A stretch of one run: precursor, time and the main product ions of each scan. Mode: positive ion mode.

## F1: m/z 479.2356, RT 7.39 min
```text
241.1223 ... 0.120,
263.1246 ... 1.000,
266.1071 ... 0.085,
310.1236 ... 0.425,
331.1339 ... 0.092,
385.2328 ... 0.251,
387.2147 ... 0.123,
409.3013 ... 0.082,
432.2389 ... 0.196,
436.1506 ... 0.094
```

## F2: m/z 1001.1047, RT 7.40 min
```text
407.2252 ... 0.491,
411.2655 ... 0.520,
425.2297 ... 0.367,
524.3066 ... 1.000,
525.3127 ... 0.293,
708.4229 ... 0.314,
793.4799 ... 0.764,
794.4870 ... 0.508,
821.5170 ... 0.730,
822.5168 ... 0.500
```

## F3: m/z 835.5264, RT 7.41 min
```text
411.2584 ... 0.327,
467.2833 ... 0.258,
575.5003 ... 0.977,
576.5069 ... 0.260,
652.4034 ... 0.216,
819.4547 ... 0.249,
831.4744 ... 0.421,
831.9792 ... 1.000,
832.4666 ... 0.455,
832.9719 ... 0.353
```

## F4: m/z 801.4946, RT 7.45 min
```text
326.2061 ... 0.392,
371.2299 ... 0.168,
411.2594 ... 1.000,
412.2618 ... 0.270,
467.2882 ... 0.462,
496.3020 ... 0.160,
552.3429 ... 0.179,
566.3547 ... 0.181,
651.4049 ... 0.196,
736.4588 ... 0.327
```

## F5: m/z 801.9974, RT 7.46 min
```text
395.2691 ... 0.297,
411.2592 ... 1.000,
412.2635 ... 0.418,
467.2898 ... 0.677,
468.2890 ... 0.304,
552.3320 ... 0.348,
637.3959 ... 0.287,
651.4021 ... 0.494,
736.4568 ... 0.703,
737.4621 ... 0.407
```

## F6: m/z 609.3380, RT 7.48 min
```text
203.1764 ... 0.029,
286.2003 ... 0.030,
299.0569 ... 0.036,
399.1342 ... 0.042,
471.1720 ... 0.047,
496.4451 ... 0.030,
531.1566 ... 0.035,
579.4078 ... 0.037,
595.0480 ... 0.050,
609.3430 ... 1.000
```

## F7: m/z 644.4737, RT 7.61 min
```text
236.1518 ... 0.137,
388.2355 ... 0.087,
406.2430 ... 0.272,
456.3668 ... 0.106,
474.3763 ... 0.256,
475.3779 ... 0.098,
476.3816 ... 0.045,
626.4611 ... 0.127,
628.4783 ... 0.050,
644.4717 ... 1.000
```

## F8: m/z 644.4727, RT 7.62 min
```text
236.1468 ... 0.054,
388.2321 ... 0.136,
389.2409 ... 0.054,
406.2413 ... 0.240,
407.2491 ... 0.079,
457.3830 ... 0.048,
474.3755 ... 0.586,
475.3783 ... 0.158,
626.4626 ... 0.189,
644.4707 ... 1.000
```

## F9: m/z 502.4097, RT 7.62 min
```text
236.1490 ... 1.000,
289.1343 ... 0.089,
294.9747 ... 0.067,
337.1920 ... 0.083,
410.2057 ... 0.079,
441.2327 ... 0.093,
484.3942 ... 0.513,
485.4196 ... 0.094,
486.4017 ... 0.073,
502.4136 ... 0.870
```

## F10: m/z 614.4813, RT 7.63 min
```text
216.1490 ... 0.793,
236.1615 ... 0.730,
242.1457 ... 0.820,
282.2430 ... 0.892,
371.2220 ... 0.748,
375.1515 ... 0.757,
378.2626 ... 0.901,
405.2855 ... 0.964,
433.3080 ... 0.802,
611.3408 ... 1.000
```

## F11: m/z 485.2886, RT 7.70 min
```text
178.1074 ... 0.741,
194.0843 ... 1.000,
273.1838 ... 0.889,
298.9945 ... 1.000,
355.2351 ... 0.926,
367.2776 ... 0.769,
370.1912 ... 0.713,
377.4614 ... 0.732,
428.2082 ... 0.935,
468.1647 ... 0.908
```

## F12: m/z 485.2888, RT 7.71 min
```text
172.0865 ... 0.691,
184.0743 ... 0.756,
199.1467 ... 0.691,
223.0767 ... 0.846,
223.1075 ... 0.667,
236.1268 ... 0.658,
267.1293 ... 0.691,
359.2460 ... 0.756,
372.2370 ... 1.000,
383.1011 ... 0.675
```

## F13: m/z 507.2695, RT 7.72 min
```text
191.1439 ... 0.056,
204.0615 ... 0.050,
225.1231 ... 0.048,
249.1061 ... 0.063,
317.1631 ... 0.047,
359.1795 ... 0.094,
428.3364 ... 0.055,
438.4225 ... 0.049,
505.3221 ... 0.047,
507.2759 ... 1.000
```

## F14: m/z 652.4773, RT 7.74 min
```text
369.1609 ... 0.102,
390.2460 ... 0.631,
391.2529 ... 0.171,
407.0729 ... 0.132,
498.3802 ... 0.377,
499.3796 ... 0.182,
595.2343 ... 0.130,
596.2380 ... 0.095,
617.3839 ... 0.107,
652.4791 ... 1.000
```

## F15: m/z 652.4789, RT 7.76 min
```text
225.1432 ... 0.089,
259.1675 ... 0.092,
319.1707 ... 0.085,
335.1945 ... 0.087,
372.2386 ... 0.224,
390.2477 ... 0.130,
460.2686 ... 0.085,
498.3736 ... 0.304,
539.1581 ... 0.097,
652.4717 ... 1.000
```

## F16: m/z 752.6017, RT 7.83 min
```text
474.3802 ... 0.250,
475.3787 ... 0.115,
494.3495 ... 0.113,
512.3520 ... 0.102,
669.5079 ... 0.103,
734.5953 ... 0.764,
735.5946 ... 0.508,
736.6035 ... 0.163,
750.5846 ... 1.000,
752.5940 ... 0.114
```

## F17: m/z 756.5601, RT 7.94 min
```text
184.0725 ... 1.000,
474.3775 ... 0.127,
480.3602 ... 0.107,
498.3794 ... 0.866,
575.5027 ... 0.489,
671.5228 ... 0.671,
672.5228 ... 0.233,
684.5482 ... 0.226,
734.5980 ... 0.169,
735.5854 ... 0.207
```

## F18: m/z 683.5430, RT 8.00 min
```text
291.1725 ... 0.050,
297.2238 ... 0.047,
349.2840 ... 0.044,
352.2906 ... 0.044,
353.2665 ... 1.000,
353.3162 ... 0.042,
354.2731 ... 0.182,
377.2301 ... 0.041,
420.1808 ... 0.046,
498.3910 ... 0.046
```

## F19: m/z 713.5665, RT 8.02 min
```text
274.1503 ... 0.096,
442.2315 ... 0.055,
573.4883 ... 0.080,
575.5009 ... 0.282,
600.5017 ... 0.129,
613.4739 ... 0.058,
710.5807 ... 0.104,
710.6260 ... 0.058,
711.5929 ... 0.126,
713.5652 ... 1.000
```

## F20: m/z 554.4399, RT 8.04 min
```text
235.1267 ... 0.077,
283.2627 ... 0.151,
298.1986 ... 0.069,
329.1007 ... 0.075,
340.3208 ... 1.000,
341.3258 ... 0.288,
360.1656 ... 0.086,
372.0863 ... 0.101,
391.0581 ... 0.074,
459.6511 ... 0.093
```

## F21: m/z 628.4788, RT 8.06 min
```text
191.1108 ... 0.062,
226.9658 ... 0.039,
236.1463 ... 0.088,
372.2281 ... 0.103,
372.2664 ... 0.045,
390.2523 ... 0.157,
474.3797 ... 0.403,
475.3821 ... 0.090,
476.3904 ... 0.054,
628.4796 ... 1.000
```

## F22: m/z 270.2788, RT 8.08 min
```text
184.0858 ... 0.096,
229.1568 ... 0.054,
229.2442 ... 0.156,
230.1364 ... 0.074,
240.2457 ... 0.104,
270.2765 ... 1.000
```

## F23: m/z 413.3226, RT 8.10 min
```text
184.0738 ... 0.043,
201.1634 ... 0.049,
203.1831 ... 0.072,
209.1303 ... 0.047,
265.0916 ... 0.058,
319.2029 ... 0.106,
337.2080 ... 0.086,
355.2357 ... 0.056,
378.1235 ... 0.047,
413.3217 ... 1.000
```

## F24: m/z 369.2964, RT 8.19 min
```text
193.1585 ... 0.106,
227.1163 ... 0.187,
246.1127 ... 0.081,
285.1987 ... 0.099,
299.1183 ... 0.133,
331.2116 ... 0.122,
367.1891 ... 0.081,
367.3250 ... 0.102,
367.4146 ... 0.086,
369.2942 ... 1.000
```

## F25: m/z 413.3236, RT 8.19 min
```text
196.1214 ... 0.081,
249.1563 ... 0.044,
266.1497 ... 0.050,
323.1770 ... 0.049,
337.2058 ... 0.050,
365.2819 ... 0.104,
375.1140 ... 0.046,
410.3496 ... 0.066,
411.3239 ... 0.050,
413.3203 ... 1.000
```

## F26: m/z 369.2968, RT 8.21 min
```text
190.1657 ... 0.079,
231.0772 ... 0.098,
249.1194 ... 0.092,
273.2530 ... 0.092,
296.3292 ... 0.077,
327.2113 ... 0.073,
354.3524 ... 0.084,
367.3514 ... 0.089,
367.4085 ... 0.111,
369.2986 ... 1.000
```

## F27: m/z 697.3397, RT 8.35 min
```text
337.0266 ... 0.043,
393.0856 ... 0.078,
525.1780 ... 0.168,
581.2415 ... 1.000,
582.2469 ... 0.325,
583.2528 ... 0.048,
637.3015 ... 0.444,
638.3066 ... 0.187,
659.2875 ... 0.426,
660.2890 ... 0.101
```

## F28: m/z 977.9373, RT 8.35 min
```text
396.2514 ... 0.026,
582.2482 ... 0.029,
637.3099 ... 0.181,
638.3134 ... 0.121,
659.2861 ... 1.000,
660.2869 ... 0.484,
661.2942 ... 0.067,
677.2977 ... 0.070,
804.5590 ... 0.025,
974.4214 ... 0.026
```

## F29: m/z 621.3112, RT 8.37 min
```text
211.0041 ... 0.019,
223.0555 ... 0.021,
338.1144 ... 0.020,
433.1539 ... 0.132,
435.1645 ... 0.019,
564.9123 ... 0.019,
565.2477 ... 0.102,
566.2491 ... 0.060,
619.3300 ... 0.024,
621.3091 ... 1.000
```

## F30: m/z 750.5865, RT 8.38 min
```text
474.3776 ... 0.188,
475.3817 ... 0.065,
495.3563 ... 0.024,
512.3636 ... 0.065,
577.5074 ... 0.023,
595.4727 ... 0.029,
734.5894 ... 0.123,
735.5963 ... 0.030,
736.6055 ... 0.053,
750.5858 ... 1.000
```

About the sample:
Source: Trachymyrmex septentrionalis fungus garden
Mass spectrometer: maXis
Run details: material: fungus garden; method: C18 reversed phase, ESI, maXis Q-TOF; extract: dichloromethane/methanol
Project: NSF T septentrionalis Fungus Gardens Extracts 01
